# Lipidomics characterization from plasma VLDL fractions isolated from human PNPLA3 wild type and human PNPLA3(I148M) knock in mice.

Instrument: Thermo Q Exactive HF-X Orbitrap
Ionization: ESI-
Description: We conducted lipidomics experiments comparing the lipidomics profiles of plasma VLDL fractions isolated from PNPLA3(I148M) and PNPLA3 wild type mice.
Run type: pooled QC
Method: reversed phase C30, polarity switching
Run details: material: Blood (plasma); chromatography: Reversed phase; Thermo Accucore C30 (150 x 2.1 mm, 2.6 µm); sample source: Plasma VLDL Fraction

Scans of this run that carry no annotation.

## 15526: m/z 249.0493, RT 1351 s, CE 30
mass: 112.9845 154.9729 249.0484
rel. int.: 886 999 191

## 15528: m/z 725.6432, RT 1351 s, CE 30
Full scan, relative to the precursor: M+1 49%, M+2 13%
mass: 63.9008 63.9330 66.9537 93.0166 99.1112 112.9845 308.9158 349.8085 723.6185
rel. int.: 529 385 425 999 421 475 410 412 444

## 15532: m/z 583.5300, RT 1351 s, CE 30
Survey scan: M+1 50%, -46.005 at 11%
mass: 93.0166 563.5231 583.5295
rel. int.: 999 102 876

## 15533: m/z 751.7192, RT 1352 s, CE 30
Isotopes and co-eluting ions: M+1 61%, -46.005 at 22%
mass: 91.0207 93.0166 100.0332 144.9413 178.8703 282.3185 558.4941 588.0344 601.2563 751.7180
rel. int.: 103 999 67 75 71 73 73 79 74 398

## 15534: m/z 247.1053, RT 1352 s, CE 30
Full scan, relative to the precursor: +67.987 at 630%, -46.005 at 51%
mass: 57.0333 59.0489 87.0551 103.0391 112.9845 113.0345 201.0991 219.9661 223.9610 237.8470
rel. int.: 59 172 153 80 93 999 380 40 446 41

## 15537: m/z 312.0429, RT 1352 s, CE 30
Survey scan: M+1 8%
mass: 68.9945 112.9845
rel. int.: 122 999

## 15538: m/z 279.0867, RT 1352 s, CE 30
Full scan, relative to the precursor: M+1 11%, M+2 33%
mass: 61.9871 112.9846 113.0344 115.0502 118.9916 128.0092 187.1197 215.1148 224.9227 243.1101
rel. int.: 84 75 77 210 73 425 122 999 121 913

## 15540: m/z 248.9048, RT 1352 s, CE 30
mass: 112.9845 154.9729
rel. int.: 825 999

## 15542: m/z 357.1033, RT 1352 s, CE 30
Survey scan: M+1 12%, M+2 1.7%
mass: 68.9945 112.9846
rel. int.: 236 999

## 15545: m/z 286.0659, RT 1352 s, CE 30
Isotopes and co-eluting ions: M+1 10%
mass: 68.9945 106.9851 112.9845 217.9792
rel. int.: 223 57 999 71

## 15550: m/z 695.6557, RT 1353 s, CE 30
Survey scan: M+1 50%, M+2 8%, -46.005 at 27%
mass: 77.0469 77.8724 91.0210 93.0165 112.9844 115.1377 223.2593 320.2527 320.2734 695.6547
rel. int.: 44 53 58 999 48 52 117 44 48 652

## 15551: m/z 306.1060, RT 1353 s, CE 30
mass: 61.9871
rel. int.: 999

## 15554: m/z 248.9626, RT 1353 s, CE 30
mass: 112.9845 154.9730
rel. int.: 781 999

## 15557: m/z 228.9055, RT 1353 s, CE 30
mass: 68.9945 112.9845 115.0501
rel. int.: 261 999 41

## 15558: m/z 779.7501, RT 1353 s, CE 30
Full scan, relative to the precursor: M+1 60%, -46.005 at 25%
mass: 93.0167 345.4003 370.0178 383.1796 412.7860 446.7711 447.0373 767.6154 768.5309 779.7501
rel. int.: 999 135 153 154 175 170 149 181 150 459

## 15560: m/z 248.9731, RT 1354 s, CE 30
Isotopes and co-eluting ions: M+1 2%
mass: 112.9845 154.9729 248.9734
rel. int.: 19 26 999

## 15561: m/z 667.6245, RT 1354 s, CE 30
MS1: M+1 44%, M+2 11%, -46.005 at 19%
mass: 91.0209 93.0166 222.0301 222.0433 647.6177 667.6244
rel. int.: 41 999 62 90 42 519

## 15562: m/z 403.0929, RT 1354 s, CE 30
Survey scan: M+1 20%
mass: 100.9324 112.9845 115.9196 127.0366 154.9316 158.9747
rel. int.: 703 144 999 64 42 593

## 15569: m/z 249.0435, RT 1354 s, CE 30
mass: 112.9844 154.9729
rel. int.: 716 999

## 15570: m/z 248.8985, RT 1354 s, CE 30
mass: 112.9845 154.9729 248.9014
rel. int.: 772 999 235

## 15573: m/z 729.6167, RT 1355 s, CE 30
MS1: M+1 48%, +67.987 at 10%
mass: 228.0197 413.0024 611.6497 643.4467
rel. int.: 999 799 885 785

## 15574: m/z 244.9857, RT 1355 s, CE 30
mass: 118.9231 180.9888
rel. int.: 143 999

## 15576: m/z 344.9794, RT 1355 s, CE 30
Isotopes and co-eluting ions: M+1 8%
mass: 68.9946 93.0164 112.9457 112.9845 113.9878 158.9161 169.0797 203.1847 279.7010 280.9833
rel. int.: 86 66 41 253 42 42 43 43 42 999

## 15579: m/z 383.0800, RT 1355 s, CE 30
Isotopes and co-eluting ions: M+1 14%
mass: 68.9945 112.9845
rel. int.: 120 999

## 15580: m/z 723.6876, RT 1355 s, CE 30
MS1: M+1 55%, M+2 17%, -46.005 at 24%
mass: 91.0208 93.0166 160.1344 164.1277 177.1882 385.0251 395.3370 425.3141 549.2232 723.6861
rel. int.: 66 999 52 52 60 61 55 59 60 396

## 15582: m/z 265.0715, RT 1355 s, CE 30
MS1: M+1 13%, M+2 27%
mass: 68.9946 96.9589 112.9845 113.0343 129.0128 132.8787 170.9469 224.0077 229.0940 257.2797
rel. int.: 160 172 999 165 197 195 316 230 173 130

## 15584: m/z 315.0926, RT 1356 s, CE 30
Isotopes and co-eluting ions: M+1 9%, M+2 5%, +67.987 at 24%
mass: 68.9945 112.9845
rel. int.: 234 999

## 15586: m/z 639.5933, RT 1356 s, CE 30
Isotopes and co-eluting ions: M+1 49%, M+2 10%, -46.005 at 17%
mass: 91.0208 93.0166 224.0949 224.1071 619.5858 639.5924
rel. int.: 64 999 42 48 87 681

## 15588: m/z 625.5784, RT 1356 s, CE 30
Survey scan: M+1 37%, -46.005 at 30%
mass: 93.0166 112.9846 129.8570 205.2506 220.7424 237.0247 253.9527 496.7382 538.7755 625.5753
rel. int.: 946 145 127 137 218 137 129 125 121 999

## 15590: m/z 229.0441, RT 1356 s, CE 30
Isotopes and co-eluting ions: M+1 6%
mass: 68.9945 112.9845 115.0502
rel. int.: 273 999 42

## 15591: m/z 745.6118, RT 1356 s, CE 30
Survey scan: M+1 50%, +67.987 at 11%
mass: 121.9521 129.1281 282.8945 295.8331 299.2881 416.9038 486.5721 656.2329 699.6061 717.0504
rel. int.: 734 721 746 681 691 724 704 763 999 699

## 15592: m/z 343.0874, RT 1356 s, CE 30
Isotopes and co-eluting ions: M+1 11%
mass: 68.9945 112.9846 221.0629
rel. int.: 311 999 104

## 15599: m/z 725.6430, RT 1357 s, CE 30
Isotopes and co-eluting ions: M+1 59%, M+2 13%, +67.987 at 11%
mass: 67.0943 93.0165 112.9844 210.0427 259.1072 263.1548 270.9828 369.1167 413.6614 535.3595
rel. int.: 292 999 409 315 315 337 297 294 310 308

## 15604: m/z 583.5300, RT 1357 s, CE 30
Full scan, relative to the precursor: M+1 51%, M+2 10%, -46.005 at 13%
mass: 91.0208 93.0166 563.5239 583.5296
rel. int.: 48 999 98 888

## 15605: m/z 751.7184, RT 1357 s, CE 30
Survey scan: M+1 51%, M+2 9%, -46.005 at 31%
mass: 91.0208 93.0166 187.2003 193.8518 456.1870 751.7161
rel. int.: 87 999 94 103 88 528

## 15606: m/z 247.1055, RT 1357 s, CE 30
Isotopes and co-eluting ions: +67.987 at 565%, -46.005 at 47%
mass: 57.0333 59.0489 87.0552 103.0388 112.9844 113.0345 131.0341 201.0988 219.9664 223.9611
rel. int.: 59 190 205 85 53 999 60 385 57 618

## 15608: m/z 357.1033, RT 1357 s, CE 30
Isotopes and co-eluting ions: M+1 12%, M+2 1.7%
mass: 68.9945 112.9845
rel. int.: 229 999

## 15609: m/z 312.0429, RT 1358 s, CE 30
mass: 68.9945 112.9845
rel. int.: 156 999

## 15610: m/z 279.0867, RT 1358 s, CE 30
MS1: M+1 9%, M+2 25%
mass: 77.9957 115.0501 118.9914 128.0092 148.0144 165.0776 187.1194 215.1147 224.9249 243.1099
rel. int.: 61 83 112 430 62 117 94 999 163 835

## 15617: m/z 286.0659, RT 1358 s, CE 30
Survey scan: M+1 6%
mass: 68.9945 106.9852 112.9845 217.9791
rel. int.: 230 68 999 58

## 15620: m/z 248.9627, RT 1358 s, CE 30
mass: 112.9845 154.9730 220.7838
rel. int.: 695 999 219

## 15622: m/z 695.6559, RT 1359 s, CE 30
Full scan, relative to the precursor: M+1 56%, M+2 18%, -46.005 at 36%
mass: 91.0210 93.0165 214.0617 675.6469 695.6546
rel. int.: 76 999 43 79 537

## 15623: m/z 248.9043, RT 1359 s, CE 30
mass: 112.9845 154.9729
rel. int.: 915 999

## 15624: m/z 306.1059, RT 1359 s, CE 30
mass: 61.9871 223.2557
rel. int.: 999 51

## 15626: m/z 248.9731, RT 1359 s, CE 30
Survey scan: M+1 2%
mass: 112.9846 154.9729 248.9734
rel. int.: 20 25 999

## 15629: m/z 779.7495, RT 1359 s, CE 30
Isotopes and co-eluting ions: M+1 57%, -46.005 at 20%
mass: 65.9372 93.0165 94.9309 280.0611 291.1061 370.0965 486.7461 600.1237 611.9307 779.7494
rel. int.: 118 999 110 110 118 115 116 130 133 342

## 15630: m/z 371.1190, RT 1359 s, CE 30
mass: 68.9945 112.9845 315.1798
rel. int.: 284 999 43

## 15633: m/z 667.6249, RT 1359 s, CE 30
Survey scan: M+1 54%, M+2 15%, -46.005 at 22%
mass: 91.0209 93.0165 222.0344 647.6187 667.6237
rel. int.: 59 999 175 97 817

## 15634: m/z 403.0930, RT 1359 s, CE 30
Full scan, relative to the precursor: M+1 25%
mass: 100.9324 112.9846 115.9196 127.0366 158.9748
rel. int.: 725 156 999 71 805

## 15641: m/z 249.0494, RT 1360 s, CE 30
mass: 112.9844 154.9729
rel. int.: 867 999

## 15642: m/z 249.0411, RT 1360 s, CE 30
mass: 112.9845 154.9729
rel. int.: 762 999

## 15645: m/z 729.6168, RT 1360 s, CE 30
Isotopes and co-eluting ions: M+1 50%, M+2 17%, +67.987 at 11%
mass: 60.9309 102.1217 144.0562 205.2245 285.7654 362.0067 476.7764 604.5769
rel. int.: 882 896 828 919 854 999 942 888

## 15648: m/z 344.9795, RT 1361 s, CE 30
mass: 68.9945 91.0924 93.0165 94.9236 98.8566 112.9845 199.1944 219.9302 234.8163 280.9834
rel. int.: 147 55 91 53 48 372 60 64 65 999

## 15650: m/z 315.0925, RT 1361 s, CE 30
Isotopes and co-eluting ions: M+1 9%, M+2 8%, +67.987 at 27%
mass: 68.9945 112.9845
rel. int.: 209 999

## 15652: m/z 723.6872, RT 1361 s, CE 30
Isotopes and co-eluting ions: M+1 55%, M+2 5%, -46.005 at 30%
mass: 70.9130 91.0208 93.0165 101.9387 102.1185 188.2050 223.1904 224.0156 723.6868
rel. int.: 52 87 999 48 47 52 57 225 485

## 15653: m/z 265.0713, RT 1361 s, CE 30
mass: 59.0323 61.9871 68.9945 77.9017 112.9843 128.0091 129.0123 132.8785 170.9469 229.0940
rel. int.: 103 110 100 89 999 98 113 146 177 259

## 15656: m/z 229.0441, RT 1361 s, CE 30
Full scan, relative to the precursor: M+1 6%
mass: 68.9945 112.9845
rel. int.: 280 999

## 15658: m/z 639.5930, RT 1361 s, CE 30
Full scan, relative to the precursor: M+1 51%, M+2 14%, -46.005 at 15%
mass: 91.0209 93.0166 619.5857 639.5931
rel. int.: 52 999 75 670

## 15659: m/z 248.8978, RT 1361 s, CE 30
mass: 112.9845 154.9729 248.9013
rel. int.: 802 999 233

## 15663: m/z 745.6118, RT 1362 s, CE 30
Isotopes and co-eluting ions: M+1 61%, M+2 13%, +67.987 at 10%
mass: 65.9614 66.0075 201.8135 350.7525 379.3756 385.4091 409.1096 640.7214 652.2465 699.6075
rel. int.: 666 689 666 680 999 699 638 620 687 938

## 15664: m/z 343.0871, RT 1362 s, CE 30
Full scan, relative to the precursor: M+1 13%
mass: 68.9945 112.9845 221.0573
rel. int.: 188 999 107

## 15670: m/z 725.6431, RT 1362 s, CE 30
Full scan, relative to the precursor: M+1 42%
mass: 54.8954 78.1029 82.0785 93.0167 112.9845 119.8546 221.1988 221.2125 310.2312 347.1864
rel. int.: 202 194 177 776 272 187 539 999 177 209

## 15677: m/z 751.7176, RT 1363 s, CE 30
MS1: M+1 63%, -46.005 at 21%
mass: 61.0493 77.8855 91.0209 91.0878 93.0166 273.8149 303.1108 337.8388 574.7683 751.7162
rel. int.: 102 107 121 106 999 101 98 105 110 578

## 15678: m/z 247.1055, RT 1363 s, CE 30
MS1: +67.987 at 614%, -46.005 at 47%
mass: 59.0490 87.0551 103.0389 112.9845 113.0345 201.0990 223.9610
rel. int.: 127 165 93 87 999 403 470

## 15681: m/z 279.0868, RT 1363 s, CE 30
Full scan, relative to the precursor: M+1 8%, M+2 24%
mass: 61.9871 65.9221 113.0343 115.0501 128.0091 187.1194 190.7921 215.1147 223.1753 243.1099
rel. int.: 54 50 49 113 363 119 45 999 128 761

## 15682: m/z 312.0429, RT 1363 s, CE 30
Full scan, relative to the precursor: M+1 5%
mass: 68.9945 112.9845
rel. int.: 136 999

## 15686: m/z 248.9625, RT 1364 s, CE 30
mass: 112.9845 154.9730
rel. int.: 845 999

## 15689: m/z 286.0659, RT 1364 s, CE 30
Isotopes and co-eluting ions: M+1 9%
mass: 68.9945 106.9852 112.9845 217.9793
rel. int.: 246 74 999 60

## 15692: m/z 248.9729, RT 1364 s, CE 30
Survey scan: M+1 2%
mass: 112.9845 154.9729 220.7831 248.9734
rel. int.: 32 40 10 999

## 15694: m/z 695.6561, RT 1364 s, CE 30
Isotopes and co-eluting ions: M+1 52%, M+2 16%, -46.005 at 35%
mass: 62.9637 91.0208 93.0166 223.2683 282.7730 387.7521 427.7256 469.3429 675.6441 695.6553
rel. int.: 56 73 999 232 63 64 64 58 105 633

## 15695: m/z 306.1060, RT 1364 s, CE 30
mass: 61.9871
rel. int.: 999

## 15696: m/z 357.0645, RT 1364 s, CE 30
mass: 68.9945 112.9845
rel. int.: 213 999

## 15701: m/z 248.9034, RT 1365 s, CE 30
mass: 112.9845 154.9729
rel. int.: 693 999

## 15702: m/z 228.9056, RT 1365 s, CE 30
mass: 68.9945 87.0552 112.9845 113.0345 115.0502 196.9155 228.9056
rel. int.: 256 51 999 67 73 60 55

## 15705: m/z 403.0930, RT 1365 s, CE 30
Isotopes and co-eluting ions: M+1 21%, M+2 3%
mass: 100.9325 110.9419 112.9845 115.9197 127.0366 154.9320 158.9747
rel. int.: 682 53 178 999 112 54 693

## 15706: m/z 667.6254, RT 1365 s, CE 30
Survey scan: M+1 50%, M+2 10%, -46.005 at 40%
mass: 79.9358 91.0209 93.0166 317.3113 438.5006 545.4322 594.7100 647.6146 667.6237
rel. int.: 45 76 999 42 42 52 46 51 544

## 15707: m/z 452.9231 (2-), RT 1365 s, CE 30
mass: 112.9845 154.9729 180.9725 248.9602
rel. int.: 999 45 187 90

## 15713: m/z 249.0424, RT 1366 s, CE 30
mass: 68.9945 112.9845 154.9729
rel. int.: 111 792 999

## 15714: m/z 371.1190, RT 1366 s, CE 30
mass: 68.9946 112.9845
rel. int.: 223 999

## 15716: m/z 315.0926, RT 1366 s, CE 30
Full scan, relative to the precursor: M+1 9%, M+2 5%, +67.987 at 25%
mass: 68.9945 112.9845
rel. int.: 205 999

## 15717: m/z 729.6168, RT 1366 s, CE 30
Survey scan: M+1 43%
mass: 98.0356 110.9708 167.9595 184.0902 193.7807 223.8098 273.1393 668.6091
rel. int.: 299 308 298 308 306 999 280 360

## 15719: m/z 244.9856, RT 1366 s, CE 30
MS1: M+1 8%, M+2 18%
mass: 112.9846 118.9231 180.9888
rel. int.: 58 367 999

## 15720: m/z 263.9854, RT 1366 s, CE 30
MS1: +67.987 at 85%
mass: 61.9871 128.0091 169.9977
rel. int.: 127 999 103

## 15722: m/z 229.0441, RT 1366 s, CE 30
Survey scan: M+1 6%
mass: 68.9946 87.0553 112.9845 113.0345 115.0502 196.9155
rel. int.: 262 62 999 81 87 91

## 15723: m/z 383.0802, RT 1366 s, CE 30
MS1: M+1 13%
mass: 68.9945 112.9845
rel. int.: 115 999

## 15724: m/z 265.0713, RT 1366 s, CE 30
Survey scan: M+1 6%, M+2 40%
mass: 68.9945 112.9845 113.0345 115.0503 128.0091 129.0065 129.0126 170.9470 201.0992 229.0942
rel. int.: 170 999 54 69 101 70 145 324 71 236

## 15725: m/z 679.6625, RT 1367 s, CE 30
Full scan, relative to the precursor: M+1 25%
mass: 59.0125 72.9919 75.0075 91.0209 222.8734 275.1537 413.3840 413.4135 674.0561 679.6624
rel. int.: 178 307 429 422 498 122 131 124 131 999

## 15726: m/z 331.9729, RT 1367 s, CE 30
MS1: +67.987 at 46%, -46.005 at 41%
mass: 68.9945 106.9851 112.9845 115.9196 128.0091 169.9977 195.9967 217.9792 222.8656
rel. int.: 57 70 247 54 999 122 74 279 109

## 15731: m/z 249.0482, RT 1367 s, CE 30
mass: 68.9945 112.9845 154.9729 249.0457
rel. int.: 102 813 999 94

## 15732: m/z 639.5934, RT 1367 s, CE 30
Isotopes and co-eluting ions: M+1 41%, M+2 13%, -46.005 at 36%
mass: 91.0209 93.0166 149.8955 150.1486 201.9267 214.0917 391.7931 619.5867 639.5926
rel. int.: 127 999 42 43 53 42 44 60 677

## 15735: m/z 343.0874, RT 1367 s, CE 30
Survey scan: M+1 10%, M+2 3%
mass: 68.9945 112.9845
rel. int.: 237 999

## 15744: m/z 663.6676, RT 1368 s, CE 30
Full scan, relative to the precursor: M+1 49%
mass: 51.9500 59.0126 85.8693 106.8771 220.1073 401.0224 613.9714 633.6580 655.5390 663.6665
rel. int.: 136 997 128 159 132 131 156 131 131 999

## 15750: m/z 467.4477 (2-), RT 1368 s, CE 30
mass: 87.0439 112.9844 150.5967 221.4684 221.4788 221.4934 301.5307 423.4210 437.4363 467.4469
rel. int.: 75 158 53 51 92 220 87 109 98 999

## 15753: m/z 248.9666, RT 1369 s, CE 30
mass: 112.9845 154.9729
rel. int.: 785 999

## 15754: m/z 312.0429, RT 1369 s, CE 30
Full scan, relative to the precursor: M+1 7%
mass: 68.9945 112.9845
rel. int.: 147 999

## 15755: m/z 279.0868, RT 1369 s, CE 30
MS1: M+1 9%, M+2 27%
mass: 61.9871 113.0344 115.0501 128.0092 165.0773 187.1198 215.1148 243.1099
rel. int.: 60 67 146 541 43 130 999 894

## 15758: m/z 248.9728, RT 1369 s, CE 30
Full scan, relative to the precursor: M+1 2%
mass: 68.9945 112.9845 154.9729 248.9733
rel. int.: 7 45 48 999

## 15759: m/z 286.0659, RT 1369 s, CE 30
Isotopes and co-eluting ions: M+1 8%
mass: 68.9945 106.9851 112.9845 217.9792
rel. int.: 210 84 999 82

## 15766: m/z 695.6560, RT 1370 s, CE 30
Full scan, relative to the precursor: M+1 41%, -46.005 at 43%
mass: 91.0207 93.0165 176.1410 223.2630 344.2843 392.0096 424.1862 500.4175 695.6544
rel. int.: 91 999 57 237 62 61 57 58 566

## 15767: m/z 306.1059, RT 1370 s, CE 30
mass: 61.9871
rel. int.: 999
